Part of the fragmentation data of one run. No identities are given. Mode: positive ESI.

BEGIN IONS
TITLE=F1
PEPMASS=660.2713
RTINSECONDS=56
86.0583 3
97.0256 16
112.0480 5
115.0377 10
133.0480 5
152.0562 3
190.0711 5
200.1264 14
210.1123 13
211.0638 4
218.1384 9
228.1231 12
246.1330 100
247.1379 12
264.1421 14
378.1733 13
596.2455 4
642.2602 5
END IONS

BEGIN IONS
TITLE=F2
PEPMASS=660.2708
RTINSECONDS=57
97.0269 21
115.0364 16
132.1032 8
133.0486 6
200.1290 15
201.1329 6
211.0577 7
218.1378 9
228.1232 15
229.0687 7
246.1333 100
247.1299 10
264.1390 9
378.1764 12
396.1873 8
510.2180 5
596.2546 5
624.2354 5
END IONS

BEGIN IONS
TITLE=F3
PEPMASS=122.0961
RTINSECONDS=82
77.0147 5
77.0385 50
79.0534 55
81.0306 4
81.9353 5
82.0262 2
91.0538 5
95.0466 5
99.9509 4
101.8885 4
103.0534 41
104.0560 17
105.0437 12
105.0696 100
105.1279 2
106.0494 3
106.0757 6
END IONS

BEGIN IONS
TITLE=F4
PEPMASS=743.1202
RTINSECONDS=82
105.0686 13
122.0971 22
136.0547 5
169.0627 6
202.0615 6
246.1056 6
350.9979 5
392.0783 5
418.0041 5
469.6638 7
483.4312 6
520.9401 5
540.0094 8
543.7402 6
585.8923 5
622.0230 100
623.0345 16
725.3345 5
END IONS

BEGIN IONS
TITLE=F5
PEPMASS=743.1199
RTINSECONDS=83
105.0688 18
106.0704 4
122.0951 27
136.0614 5
318.9833 4
325.1341 5
381.1732 4
410.0692 4
449.1156 4
456.2377 4
479.6686 5
503.3112 4
550.0574 4
558.0093 5
603.0042 5
613.5748 5
622.0286 100
623.0362 17
END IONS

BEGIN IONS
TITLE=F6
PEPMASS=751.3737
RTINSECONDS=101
145.0591 16
199.0681 15
212.1065 23
244.1655 30
245.1642 14
255.1094 14
283.1053 29
423.1932 14
436.2399 15
451.1983 18
469.2891 18
528.4901 17
540.0097 15
608.7895 16
630.2153 20
652.7125 16
748.2454 15
751.3707 100
END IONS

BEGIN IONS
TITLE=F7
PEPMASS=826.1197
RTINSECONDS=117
112.0505 3
128.1625 3
146.0607 3
152.0553 3
188.0711 50
205.1006 12
280.1185 5
350.7256 4
377.6550 3
456.7007 3
540.0129 5
563.2570 4
622.0318 100
623.0327 16
629.0988 3
662.2763 3
685.0032 5
702.0869 4
END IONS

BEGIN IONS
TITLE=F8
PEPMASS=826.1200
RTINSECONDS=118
118.0615 3
146.0565 5
171.0543 2
188.0703 38
189.0741 5
203.0495 2
205.0975 15
280.1183 3
343.1642 2
455.5001 2
522.7981 2
523.2825 2
599.0286 2
604.1888 2
622.0284 100
623.0319 15
624.0375 3
747.0144 2
END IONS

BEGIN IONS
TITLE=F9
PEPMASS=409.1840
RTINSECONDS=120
101.0693 4
110.0695 5
115.0873 4
127.0854 4
129.0979 5
130.0650 11
144.0781 7
145.0871 8
146.0586 33
158.0974 5
159.0894 5
165.0653 4
170.0524 4
175.1226 4
188.0700 100
205.0975 4
258.1306 4
406.2278 5
END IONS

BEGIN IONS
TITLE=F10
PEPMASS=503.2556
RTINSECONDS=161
86.0956 34
104.0548 15
136.0756 27
155.0812 13
183.1504 15
188.0699 100
205.0956 19
213.0872 15
215.1422 36
226.1155 20
229.1524 21
242.1568 17
266.1593 13
292.1310 26
307.1756 17
367.2373 14
407.1852 14
447.1479 13
END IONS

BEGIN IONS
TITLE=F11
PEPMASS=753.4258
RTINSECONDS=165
215.1380 79
217.1375 14
226.1228 14
227.1068 21
245.1275 24
268.1654 14
316.1917 16
344.1820 100
415.2374 18
453.2509 35
463.2280 15
530.1943 17
530.7444 14
540.2819 22
588.3041 75
635.3488 25
638.3571 16
653.3664 56
END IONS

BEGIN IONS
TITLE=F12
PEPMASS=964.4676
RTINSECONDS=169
212.1414 10
235.1117 15
294.1410 11
301.1771 12
332.1071 10
374.1938 10
394.2336 12
442.7272 15
493.3892 14
569.3417 15
710.4245 12
736.3720 10
884.4456 10
887.4268 10
914.9775 18
915.4805 14
961.8710 14
964.4653 100
END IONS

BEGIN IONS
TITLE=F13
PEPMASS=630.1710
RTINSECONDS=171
85.0278 13
120.0834 7
153.0173 8
219.0219 6
303.0860 100
304.0891 29
325.0717 26
331.0618 8
331.0996 72
332.1075 10
334.0856 8
337.0524 8
377.0539 11
476.1123 33
477.1157 8
483.1086 26
484.1138 8
487.1267 9
END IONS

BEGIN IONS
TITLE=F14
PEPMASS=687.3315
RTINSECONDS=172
86.0949 14
120.0777 12
212.0996 26
217.0809 24
218.0848 14
229.1541 100
230.1547 17
231.1180 10
288.1269 25
343.2035 19
385.1740 12
440.2527 56
534.2197 35
607.2159 11
633.2116 12
655.1675 15
667.1575 30
685.1702 11
END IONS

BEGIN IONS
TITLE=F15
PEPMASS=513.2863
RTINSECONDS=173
84.0457 9
86.0951 24
120.0805 23
167.1147 9
171.1492 37
195.1105 12
199.1450 21
217.1322 9
245.1125 100
246.1176 17
314.1928 9
342.1791 31
343.1875 20
355.1619 9
358.2100 17
455.2652 34
456.2673 18
472.3003 11
END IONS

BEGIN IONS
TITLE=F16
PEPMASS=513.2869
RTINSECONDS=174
148.0576 6
171.1488 30
195.1143 6
196.1119 6
199.1097 6
199.1451 15
217.1300 8
227.1033 7
242.1469 6
245.1128 100
246.1171 6
342.1787 27
343.1808 12
427.2692 13
428.2719 7
455.2598 20
472.2928 16
486.2763 7
END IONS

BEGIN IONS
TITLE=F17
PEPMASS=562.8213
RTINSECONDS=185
84.0468 32
101.0687 20
118.0848 24
120.0786 24
171.1474 84
199.1090 50
199.1440 38
200.1477 20
227.1019 49
229.1147 46
342.1823 64
344.1809 100
358.2122 27
455.2646 68
456.2649 24
472.2959 26
486.2691 19
555.3323 41
END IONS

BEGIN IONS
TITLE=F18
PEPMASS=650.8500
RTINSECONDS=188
129.1029 21
149.0610 15
183.1509 21
201.1236 23
213.0887 18
226.1234 16
230.1134 100
231.1176 15
252.1390 24
300.1899 30
301.1945 19
337.2258 26
338.2292 23
343.2172 19
398.9573 15
403.2283 15
463.2640 15
464.2536 15
END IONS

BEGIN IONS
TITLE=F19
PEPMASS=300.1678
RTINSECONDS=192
99.0386 6
102.0900 5
111.9828 6
130.0645 100
131.0708 12
139.1456 6
144.0876 6
162.0323 7
164.9210 9
170.0612 10
199.8613 6
203.1179 5
218.9101 9
219.9119 6
248.9144 7
260.1498 7
271.1805 7
289.0906 6
END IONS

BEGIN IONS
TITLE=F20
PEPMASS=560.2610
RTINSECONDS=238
182.1015 1
228.0858 1
246.0278 1
285.1142 1
288.9248 1
337.2514 2
338.2532 1
358.1070 1
409.9512 1
412.8318 1
440.9750 1
516.1928 1
524.2479 1
555.7075 1
557.2350 2
558.2241 1
558.2514 1
560.2631 100
END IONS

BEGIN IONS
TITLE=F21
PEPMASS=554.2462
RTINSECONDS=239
159.1141 2
241.1345 1
244.8740 1
282.0004 1
384.8564 1
409.1889 1
469.1160 2
484.2428 2
500.2141 1
501.2108 2
501.2480 2
518.2131 4
520.2320 1
536.2426 10
537.2367 3
538.2488 1
548.4749 1
554.2460 100
END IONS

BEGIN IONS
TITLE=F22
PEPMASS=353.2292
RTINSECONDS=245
105.0689 9
137.0982 12
177.0446 9
187.0275 11
188.0762 9
194.0118 10
195.0630 9
196.9341 11
203.0959 13
230.8862 12
235.1150 10
247.1690 11
247.9262 10
255.0868 13
264.9278 10
275.0883 10
338.9481 10
353.2298 100
END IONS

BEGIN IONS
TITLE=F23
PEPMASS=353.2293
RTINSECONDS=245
90.9767 8
112.0368 10
113.0794 10
119.0859 8
144.0881 14
147.1177 8
150.8956 9
159.0750 7
173.1088 8
177.0963 10
190.9195 9
193.8837 9
232.9146 8
236.1269 10
246.9917 11
254.0183 9
315.0092 9
353.2314 100
END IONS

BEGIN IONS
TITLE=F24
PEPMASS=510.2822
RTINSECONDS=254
110.0587 5
175.1180 3
187.0769 4
191.9125 4
198.0850 5
220.9348 3
241.0633 3
255.1637 4
295.1916 4
303.2078 3
316.0139 4
359.1709 3
363.0572 4
364.9687 4
442.2812 4
447.2607 4
474.2581 10
510.2790 100
END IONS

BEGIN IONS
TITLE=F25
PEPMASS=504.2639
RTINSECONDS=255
129.1013 5
158.9629 4
240.8649 3
267.1572 4
271.0630 3
315.1565 3
340.8824 3
357.0117 4
404.2285 5
419.2011 5
427.0216 5
444.1893 3
450.2472 7
451.2310 5
486.2575 22
502.0259 4
502.3154 3
504.2652 100
END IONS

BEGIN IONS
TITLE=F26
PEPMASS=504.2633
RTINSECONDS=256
116.0025 7
135.1129 7
153.0998 6
177.0492 7
218.1556 7
233.1932 7
292.1299 11
326.3996 7
343.7935 6
355.1359 8
382.9547 6
419.1371 8
458.9994 6
460.2758 6
467.2488 7
486.2602 25
487.2630 10
504.2639 100
END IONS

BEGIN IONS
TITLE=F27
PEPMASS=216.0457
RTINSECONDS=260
112.9903 7
116.0040 8
123.0811 12
143.0798 9
146.0726 8
154.9436 10
158.9244 7
161.0452 15
175.0976 8
177.8949 12
187.0432 9
189.0367 13
192.8765 8
200.0515 15
201.0226 52
203.0889 9
214.1158 8
216.0453 100
END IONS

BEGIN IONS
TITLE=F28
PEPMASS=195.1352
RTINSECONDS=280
85.0602 9
91.0563 6
98.0547 11
107.0471 94
107.9557 9
108.9593 8
110.1071 12
112.9547 12
126.0683 9
135.0430 100
136.0480 31
141.9729 7
169.0042 10
190.9603 9
END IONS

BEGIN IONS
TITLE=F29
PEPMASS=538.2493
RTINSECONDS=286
110.0730 7
185.9078 7
220.9307 7
264.2202 9
273.1534 6
364.8180 8
411.2955 9
439.1421 9
441.1090 6
454.0781 7
481.9842 6
501.1180 8
502.2192 12
505.2322 7
520.2365 17
521.2451 14
524.2116 10
538.2514 100
END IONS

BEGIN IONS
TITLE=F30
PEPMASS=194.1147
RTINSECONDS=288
93.0693 8
98.0544 7
107.0477 68
124.0887 10
131.9212 4
135.0079 6
135.0428 100
149.0395 7
151.9387 4
154.0720 8
194.1172 10
END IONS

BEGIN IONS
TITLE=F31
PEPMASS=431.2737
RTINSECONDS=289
90.9755 5
139.0083 4
147.1123 3
151.0032 4
173.0454 3
174.9732 4
244.0848 5
282.8990 5
298.8775 4
305.9794 4
319.0923 4
332.8706 3
352.8578 5
356.0717 4
402.8187 4
404.0032 3
429.2549 9
431.2746 100
END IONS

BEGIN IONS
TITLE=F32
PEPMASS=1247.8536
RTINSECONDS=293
355.2635 2
373.2744 3
374.2768 1
426.3216 2
431.2772 100
432.2804 24
433.2837 4
449.2882 6
450.2910 2
632.4131 2
817.5815 1
818.5861 2
839.5652 54
840.5690 27
841.5719 8
842.5728 2
855.5291 2
856.5355 1
END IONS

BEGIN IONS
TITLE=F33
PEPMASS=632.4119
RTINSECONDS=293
245.1525 4
337.2522 4
355.2630 100
356.2670 33
357.2704 4
373.2729 25
374.2797 8
410.2590 3
429.2332 3
431.2767 18
432.2809 3
447.2435 17
448.2475 5
465.2517 28
466.2542 6
467.2569 3
483.2604 5
484.2677 4
END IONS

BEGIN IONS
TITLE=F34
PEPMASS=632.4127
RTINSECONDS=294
245.1534 2
337.2504 5
338.2550 2
355.2626 100
356.2675 32
357.2680 3
373.2722 18
374.2784 5
410.7560 2
428.7708 2
431.2771 18
432.2798 3
437.7764 2
447.2401 13
448.2495 4
465.2511 21
466.2594 8
483.2642 3
END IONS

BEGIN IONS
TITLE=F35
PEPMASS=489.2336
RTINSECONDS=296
80.9470 29
171.1163 11
225.1635 9
239.1838 13
255.2101 9
411.2175 14
411.7113 13
427.2101 10
431.2800 53
432.2855 25
433.2470 25
446.4743 9
447.2417 100
453.2615 42
454.2668 12
465.2536 20
466.2435 11
483.2624 11
END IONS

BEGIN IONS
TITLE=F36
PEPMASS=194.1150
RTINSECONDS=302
85.9460 6
98.0432 9
100.9352 6
107.0473 76
108.0537 9
108.9405 7
113.9617 10
132.0015 7
135.0430 100
136.9301 10
177.0625 4
190.9275 6
194.1151 20
END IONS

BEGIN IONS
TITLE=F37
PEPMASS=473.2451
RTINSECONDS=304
86.0969 94
142.9510 53
166.9403 53
243.1369 59
250.9157 47
265.0350 56
284.1180 61
294.8213 44
360.0668 56
374.2524 55
387.3808 58
397.2808 65
400.2769 49
407.2248 64
431.2238 48
449.2451 100
469.8767 46
470.2943 49
END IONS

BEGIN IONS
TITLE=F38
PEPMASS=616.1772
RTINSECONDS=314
90.9768 47
207.1067 40
226.9472 38
230.0144 40
278.9052 46
300.9055 40
334.9355 38
357.1943 67
377.8126 45
393.9734 63
407.7816 54
408.1859 39
413.8179 41
427.0769 48
436.8466 40
455.9791 52
475.9962 100
540.0048 73
END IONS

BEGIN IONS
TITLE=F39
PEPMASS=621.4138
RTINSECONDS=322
289.9389 13
331.9525 14
351.9612 13
353.9592 8
393.9697 21
413.9790 11
415.9717 9
455.9860 20
457.9839 12
475.9893 27
476.9964 7
477.9864 38
478.9745 8
540.0032 100
541.0104 14
558.0153 44
602.0253 9
621.4118 10
END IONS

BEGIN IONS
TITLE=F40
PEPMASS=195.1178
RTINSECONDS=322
91.0560 9
107.0491 26
114.9487 5
115.0023 5
123.0845 7
124.0737 6
135.0427 100
136.0484 13
136.9312 8
137.0389 7
138.1228 6
149.0402 5
151.0218 5
168.8617 5
174.9477 6
END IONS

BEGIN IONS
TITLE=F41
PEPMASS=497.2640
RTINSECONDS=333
83.0594 28
90.9759 6
95.0110 6
98.9739 6
143.0021 4
152.9862 5
158.9605 5
161.0932 7
166.9216 6
257.1209 7
267.0941 7
269.0547 5
277.0864 7
281.1331 10
437.1937 100
438.2106 14
439.1985 4
440.0093 5
END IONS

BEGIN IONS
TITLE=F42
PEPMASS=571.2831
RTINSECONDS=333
90.9771 7
104.1085 5
110.0675 5
134.9804 7
172.9526 5
283.0870 5
303.1199 5
343.1668 6
366.8791 7
388.9380 5
395.2074 5
401.9269 7
415.7976 5
437.1942 100
438.1927 18
439.2055 11
454.1692 6
455.1482 6
END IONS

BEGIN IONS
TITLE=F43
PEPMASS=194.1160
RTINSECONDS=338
81.0682 10
84.9598 7
95.0490 7
105.0695 6
107.0475 47
109.0551 8
111.0408 5
134.0949 8
135.0448 100
136.0465 14
152.9522 10
192.0557 12
END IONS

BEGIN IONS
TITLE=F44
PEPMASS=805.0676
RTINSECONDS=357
357.2792 2
415.2822 100
416.2862 21
417.2885 3
433.2928 15
434.2957 3
608.4220 2
608.9205 2
END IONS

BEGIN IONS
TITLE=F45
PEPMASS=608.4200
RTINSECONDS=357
135.1185 6
147.1167 3
195.1384 4
247.1647 4
321.2570 3
339.2715 4
357.2790 100
358.2805 27
394.2648 3
403.2658 4
412.2780 3
412.7808 3
421.2802 3
431.2476 14
432.2495 3
449.2559 22
450.2694 6
467.2687 16
END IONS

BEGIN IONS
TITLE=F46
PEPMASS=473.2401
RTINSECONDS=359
80.9471 63
82.9449 28
225.0426 11
307.1066 11
357.2782 10
395.2332 11
412.2268 11
413.2383 24
414.2505 20
415.2839 100
416.2842 40
431.2491 30
433.2946 15
437.2670 57
438.2662 32
439.2761 12
449.2592 34
450.2627 14
END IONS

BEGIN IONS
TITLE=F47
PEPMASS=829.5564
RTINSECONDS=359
184.0724 18
191.0785 2
287.2404 3
355.8981 3
357.2749 4
415.2760 8
433.2922 3
434.2540 3
435.2410 5
437.1928 17
437.2639 100
438.2003 7
438.2682 26
439.2687 4
455.2722 4
627.9074 3
743.7538 3
829.5684 7
END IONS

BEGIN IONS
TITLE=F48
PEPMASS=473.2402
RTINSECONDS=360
80.9476 100
81.0679 12
272.0889 11
392.2484 15
413.1624 13
413.2254 13
414.2471 14
415.2817 100
416.2837 14
431.2423 39
432.2581 18
433.2948 19
437.2617 69
438.2680 19
449.2652 23
467.2660 21
468.2745 12
473.2466 18
END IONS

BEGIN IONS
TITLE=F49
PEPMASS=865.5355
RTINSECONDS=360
80.9471 27
144.0598 4
314.1460 5
415.3031 6
437.2677 22
438.2702 9
443.1256 4
471.1798 4
473.2393 100
474.1622 4
474.2456 12
475.2356 37
476.2401 13
478.2803 4
506.2507 4
570.3176 5
625.2079 4
824.5388 4
END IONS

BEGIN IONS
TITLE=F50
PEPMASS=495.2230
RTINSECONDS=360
80.9492 9
90.9749 13
102.0931 8
106.1112 10
175.1467 9
184.0688 10
213.1494 9
220.9381 9
226.9508 9
258.1936 10
391.2277 12
399.1176 10
430.9933 12
437.2619 100
438.2635 48
459.1953 12
480.2935 11
493.2613 9
END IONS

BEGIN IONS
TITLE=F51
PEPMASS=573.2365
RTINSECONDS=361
80.9459 10
179.0351 15
201.1659 16
206.9727 8
322.8831 12
326.9471 8
413.2307 9
415.2820 12
434.3064 11
437.2636 100
438.2599 15
439.2618 11
439.3343 8
467.2611 8
495.1888 8
505.2526 17
529.2222 8
547.1636 8
END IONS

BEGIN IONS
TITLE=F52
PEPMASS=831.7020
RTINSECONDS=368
86.0944 5
90.9780 6
128.9521 9
159.1114 5
177.0466 5
184.0727 100
185.0714 10
187.0330 5
198.9902 5
226.9580 10
297.1775 6
310.9278 5
426.8075 5
444.8520 7
563.2255 7
618.8821 7
818.7356 5
829.0272 7
END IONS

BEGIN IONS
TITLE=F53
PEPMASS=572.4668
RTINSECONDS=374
184.8865 15
185.1838 10
190.1234 8
208.9483 7
226.9418 6
242.8461 6
262.9138 6
278.8733 10
318.9583 6
368.8001 8
426.8551 6
437.1961 12
437.2681 7
438.1963 7
472.1995 7
519.2562 7
569.4309 7
572.4677 100
END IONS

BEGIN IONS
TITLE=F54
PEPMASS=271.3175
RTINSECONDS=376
83.0561 60
119.0886 43
122.9597 51
139.1108 46
174.9818 45
184.1096 35
184.2101 51
185.0697 45
186.2242 69
187.2207 49
191.0883 100
211.9604 29
230.1308 40
END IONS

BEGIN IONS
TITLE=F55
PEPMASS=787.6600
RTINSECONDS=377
86.0961 13
104.1030 7
125.0019 7
155.9563 7
158.9675 13
184.0716 100
200.9494 9
226.9527 11
242.9405 7
310.9280 13
322.9582 8
336.9272 10
378.9157 13
390.8795 7
504.2962 7
529.3437 8
580.5920 8
784.4903 7
END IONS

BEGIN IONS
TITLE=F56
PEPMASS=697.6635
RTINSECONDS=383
90.9784 12
128.9503 10
131.0493 10
158.9612 15
216.9312 10
226.9475 9
254.9024 11
307.2835 9
360.3233 100
361.3292 70
362.3306 18
366.8953 14
401.9717 11
422.2448 9
546.2515 12
565.2179 9
587.8842 13
639.1397 12
END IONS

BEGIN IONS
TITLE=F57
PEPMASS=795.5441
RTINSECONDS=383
128.9535 21
151.0715 9
184.0694 25
195.0031 12
226.9530 24
264.9276 14
315.1890 10
332.9081 10
355.2590 11
368.8898 18
377.2486 12
457.1912 10
459.8466 9
537.4854 11
598.7953 10
675.4645 9
731.0586 11
795.5429 100
END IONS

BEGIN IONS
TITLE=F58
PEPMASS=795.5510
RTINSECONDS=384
82.9477 9
111.0795 10
161.0198 11
179.0977 10
184.0741 62
186.0729 10
312.2083 11
336.9282 10
374.8134 12
412.8525 9
437.2063 11
511.2774 10
607.1141 11
656.8453 9
662.4619 10
670.9861 12
793.3591 10
795.5452 100
END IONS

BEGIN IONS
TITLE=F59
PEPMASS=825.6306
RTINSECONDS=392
86.0963 10
163.0881 4
184.0740 100
226.9496 5
352.8943 5
416.8892 4
420.9020 7
556.8882 6
558.7014 4
640.6035 4
641.6077 7
642.5795 10
642.6241 4
643.5845 7
764.5936 4
766.5648 14
767.5654 7
768.5872 4
END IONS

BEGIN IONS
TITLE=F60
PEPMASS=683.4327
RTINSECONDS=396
158.9636 10
184.8836 6
200.9551 8
245.1051 8
262.9054 6
284.8000 6
312.3172 6
345.2312 13
355.2574 8
374.2260 8
379.0212 6
414.1507 7
417.0336 9
437.1819 6
487.2747 7
504.7083 6
663.2446 7
683.4309 100
END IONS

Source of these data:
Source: Propionibacterium humerusii
MS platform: maXis
Preparation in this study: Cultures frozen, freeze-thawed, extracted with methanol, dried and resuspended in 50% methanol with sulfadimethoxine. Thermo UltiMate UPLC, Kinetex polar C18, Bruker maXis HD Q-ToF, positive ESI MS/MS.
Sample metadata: material: bacterial culture; extract: methanol; time: 72 h anaerobic incubation; medium: fecal culture medium with bile salts; method: polar C18 reverse phase, positive ESI, maXis Q-ToF; strain: Propionibacterium acnes HL037PA2
Data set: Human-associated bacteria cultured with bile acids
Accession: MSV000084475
